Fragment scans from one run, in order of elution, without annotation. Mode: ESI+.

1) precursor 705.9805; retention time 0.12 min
562.0016 | 0.06; 582.0141 | 0.07; 602.0248 | 0.28
622.0317 | 0.06; 644.0114 | 1.00; 645.0160 | 0.17
705.9847 | 0.34

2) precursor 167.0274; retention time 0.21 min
68.9826 | 0.18; 84.9602 | 1.00; 86.9926 | 0.15
88.9518 | 0.09; 101.0281 | 0.02; 102.9705 | 0.08
105.0025 | 0.09; 106.9638 | 0.03; 110.0085 | 0.07
128.0214 | 0.05; 142.9840 | 0.03; 145.0354 | 0.03

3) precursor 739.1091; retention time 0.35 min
100.0752 | 0.11; 101.0589 | 0.35; 118.0864 | 1.00
119.0886 | 0.12; 539.9989 | 0.02; 622.0275 | 0.43
623.0316 | 0.06; 624.0330 | 0.02

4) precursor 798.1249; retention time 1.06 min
132.0441 | 0.04; 148.0739 | 0.03; 159.0922 | 0.03
160.0759 | 1.00; 161.0764 | 0.12; 177.1021 | 0.95
178.1056 | 0.10; 306.0840 | 0.02; 622.0330 | 0.06

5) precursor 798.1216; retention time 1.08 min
132.0439 | 0.03; 132.0806 | 0.04; 148.0789 | 0.03
159.0292 | 0.03; 159.0920 | 0.03; 160.0754 | 0.95
161.0791 | 0.18; 177.1022 | 1.00; 178.1060 | 0.15
291.0687 | 0.03; 622.0302 | 0.03

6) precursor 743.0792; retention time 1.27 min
122.0575 | 0.16; 210.0496 | 0.13; 643.9505 | 0.05
644.0104 | 1.00; 645.0135 | 0.14

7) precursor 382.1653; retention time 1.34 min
84.9600 | 0.06; 138.0222 | 0.04; 156.0326 | 0.07
174.0435 | 0.07; 184.0281 | 0.97; 185.0312 | 0.05
192.0529 | 0.03; 202.0385 | 1.00; 203.0415 | 0.07
220.0497 | 0.31; 255.0981 | 0.02; 283.0961 | 0.17
284.1006 | 0.04; 301.1078 | 0.03

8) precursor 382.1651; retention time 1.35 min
84.9604 | 0.07; 138.0222 | 0.05; 156.0335 | 0.12
174.0437 | 0.06; 184.0278 | 1.00; 185.0313 | 0.08
192.0542 | 0.02; 202.0384 | 0.95; 203.0420 | 0.05
220.0493 | 0.34; 255.1023 | 0.02; 283.0969 | 0.19
301.1076 | 0.05

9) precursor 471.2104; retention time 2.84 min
86.0598 | 0.02; 132.0653 | 0.20; 133.0726 | 0.03
161.0706 | 0.03; 166.0501 | 0.03; 173.0894 | 0.03
195.0772 | 0.49; 196.0788 | 0.05; 213.0822 | 0.03
223.0714 | 1.00; 224.0734 | 0.08; 225.0784 | 0.02
294.1448 | 0.10; 322.1387 | 0.06

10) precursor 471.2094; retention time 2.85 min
110.0716 | 0.05; 130.0862 | 0.04; 132.0645 | 0.10
138.0544 | 0.05; 166.0497 | 0.04; 173.0864 | 0.05
195.0774 | 0.66; 196.0786 | 0.06; 223.0706 | 1.00
224.0734 | 0.12; 237.1231 | 0.10; 238.1220 | 0.04
294.1467 | 0.10; 322.1382 | 0.06

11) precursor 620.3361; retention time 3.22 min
269.9398 | 0.05; 331.9553 | 0.09; 351.9599 | 0.06
393.9701 | 0.22; 413.9767 | 0.10; 415.9710 | 0.14
455.9895 | 0.13; 457.9841 | 0.04; 475.9965 | 0.18
477.9893 | 0.33; 478.9887 | 0.04; 540.0074 | 1.00
541.0054 | 0.09; 558.0176 | 0.32

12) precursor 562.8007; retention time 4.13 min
70.0665 | 0.13; 120.0805 | 0.04; 151.0394 | 0.05
172.0716 | 0.07; 183.1490 | 0.09; 186.1244 | 0.07
214.1203 | 0.07; 215.1397 | 1.00; 216.1424 | 0.10
217.0837 | 0.05; 241.0942 | 0.07; 259.1050 | 0.04
370.1392 | 0.05; 388.1477 | 0.06

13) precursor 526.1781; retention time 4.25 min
351.1643 | 0.03; 369.1752 | 0.06; 387.1837 | 0.12
388.1874 | 0.03; 405.1961 | 0.11; 423.2083 | 0.05
467.1404 | 0.04; 485.1519 | 0.59; 486.1535 | 0.15
487.1519 | 0.04; 503.1622 | 1.00; 504.1657 | 0.22
505.1605 | 0.11; 521.1703 | 0.04

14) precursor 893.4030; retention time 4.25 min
129.1017 | 0.02; 253.1960 | 0.03; 271.2050 | 0.09
272.2104 | 0.03; 284.2047 | 0.02; 301.2144 | 0.03
313.2151 | 0.10; 314.2157 | 0.05; 331.2272 | 1.00
332.2290 | 0.18; 349.2388 | 0.35; 350.2419 | 0.11
371.2201 | 0.02; 429.1910 | 0.03

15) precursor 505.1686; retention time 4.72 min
136.9225 | 0.13; 154.9327 | 0.09; 343.1608 | 0.09
361.1711 | 0.17; 379.1768 | 0.13; 423.1161 | 0.51
424.1188 | 0.13; 441.1268 | 1.00; 442.1300 | 0.23
443.1271 | 0.07; 459.1367 | 0.72; 460.1393 | 0.15
477.1418 | 0.06; 487.1657 | 0.07

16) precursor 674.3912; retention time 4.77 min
260.1516 | 0.66; 324.1096 | 0.18; 343.1655 | 0.71
344.1683 | 0.17; 384.2289 | 1.00; 385.2310 | 0.28
424.2244 | 0.30; 425.2269 | 0.15; 502.2300 | 0.31
518.1958 | 0.19; 520.2408 | 0.62; 538.2509 | 0.30
591.3203 | 0.26; 672.3756 | 0.41

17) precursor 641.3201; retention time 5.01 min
180.1019 | 1.00; 181.1071 | 0.19; 206.0813 | 0.19
208.0960 | 0.29; 280.1174 | 0.28; 293.1492 | 0.16
303.1697 | 0.41; 308.1137 | 0.51; 309.1147 | 0.14
393.1650 | 0.14; 398.2085 | 0.59; 399.2086 | 0.12
516.2300 | 0.11; 526.2581 | 0.14

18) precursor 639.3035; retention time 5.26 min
301.1553 | 0.84; 302.1573 | 0.21; 303.1317 | 0.13
329.1528 | 0.25; 401.1708 | 0.17; 413.1682 | 0.21
429.1675 | 1.00; 430.1713 | 0.33; 431.1831 | 0.68
432.1837 | 0.22; 516.2367 | 0.56; 517.2321 | 0.26
591.2787 | 0.22; 639.3038 | 0.38

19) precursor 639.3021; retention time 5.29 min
271.1719 | 0.10; 301.1548 | 1.00; 302.1582 | 0.23
353.2502 | 0.28; 354.2471 | 0.15; 371.2573 | 0.21
389.2684 | 0.12; 401.1743 | 0.10; 413.1796 | 0.11
429.1665 | 0.66; 430.1636 | 0.14; 431.1832 | 0.36
432.1859 | 0.11; 516.2342 | 0.10

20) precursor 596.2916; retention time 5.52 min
126.0536 | 0.03; 186.0711 | 0.02; 188.0705 | 0.03
431.2521 | 0.03; 534.2214 | 0.04; 538.2509 | 0.03
544.3451 | 0.04; 576.2728 | 0.04; 578.2819 | 0.10
579.2730 | 0.04; 580.2800 | 0.02; 593.2992 | 0.08
594.2777 | 0.45; 596.2932 | 1.00

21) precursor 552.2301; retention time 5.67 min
395.2262 | 0.71; 396.2308 | 0.22; 413.2374 | 1.00
414.2421 | 0.28; 431.2460 | 0.32; 432.2506 | 0.11
493.1943 | 0.93; 494.1951 | 0.23; 511.2039 | 0.97
512.2076 | 0.26; 529.2141 | 0.77; 530.2177 | 0.16
531.2150 | 0.11; 547.2294 | 0.15

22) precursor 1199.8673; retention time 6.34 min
415.2823 | 1.00; 416.2857 | 0.26; 417.2891 | 0.04
433.2929 | 0.13; 434.2965 | 0.03; 807.5743 | 0.18
808.5779 | 0.10; 809.5804 | 0.03

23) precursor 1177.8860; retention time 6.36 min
339.2687 | 0.07; 357.2794 | 1.00; 358.2826 | 0.31
359.2856 | 0.04; 375.2896 | 0.21; 376.2928 | 0.06
393.3003 | 0.02; 767.5814 | 0.03; 785.5925 | 0.15
786.5963 | 0.09; 787.5997 | 0.02

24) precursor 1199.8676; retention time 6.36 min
357.2794 | 0.02; 413.2668 | 0.52; 414.2701 | 0.15
415.2822 | 1.00; 416.2858 | 0.26; 417.2887 | 0.04
433.2934 | 0.14; 434.2973 | 0.03; 807.5738 | 0.16
808.5783 | 0.09; 809.5805 | 0.02

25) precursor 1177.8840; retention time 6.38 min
339.2687 | 0.07; 355.2638 | 0.05; 357.2793 | 1.00
358.2827 | 0.27; 359.2858 | 0.04; 373.2743 | 0.07
374.2774 | 0.02; 375.2894 | 0.16; 376.2932 | 0.04
783.5770 | 0.03; 785.5921 | 0.09; 786.5959 | 0.05

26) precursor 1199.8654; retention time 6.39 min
413.2667 | 1.00; 414.2702 | 0.33; 415.2818 | 0.62
416.2852 | 0.15; 417.2876 | 0.03; 433.2934 | 0.08
434.2963 | 0.02; 805.5563 | 0.02; 807.5738 | 0.09
808.5783 | 0.05

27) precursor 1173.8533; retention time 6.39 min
339.2689 | 0.07; 355.2635 | 0.12; 356.2678 | 0.03
357.2792 | 1.00; 358.2825 | 0.23; 359.2865 | 0.03
373.2742 | 0.18; 374.2777 | 0.04; 375.2893 | 0.15
376.2930 | 0.04; 783.5773 | 0.07; 784.5800 | 0.04
785.5914 | 0.06; 786.5956 | 0.02

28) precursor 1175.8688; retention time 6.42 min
339.2720 | 0.07; 355.2623 | 0.17; 356.2635 | 0.04
357.2791 | 1.00; 358.2854 | 0.18; 373.2716 | 0.16
374.2770 | 0.08; 375.2906 | 0.16; 413.2708 | 0.03
765.5820 | 0.03; 783.5771 | 0.06; 784.5721 | 0.04
785.5914 | 0.06; 786.5966 | 0.03

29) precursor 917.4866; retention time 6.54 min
495.2323 | 0.03; 917.4858 | 1.00

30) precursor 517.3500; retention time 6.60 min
184.0727 | 0.15; 449.2601 | 0.05; 515.3354 | 0.26
517.3502 | 1.00

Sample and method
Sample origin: Acinonyx jubatus
Instrument: maXis
Study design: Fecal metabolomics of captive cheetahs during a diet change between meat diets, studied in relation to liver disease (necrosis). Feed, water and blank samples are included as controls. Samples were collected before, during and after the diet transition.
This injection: method: C18 positive ESI maXis; health: healthy; material: feces; time: DAY 4; treatment: diet change to new meat diet
Dataset: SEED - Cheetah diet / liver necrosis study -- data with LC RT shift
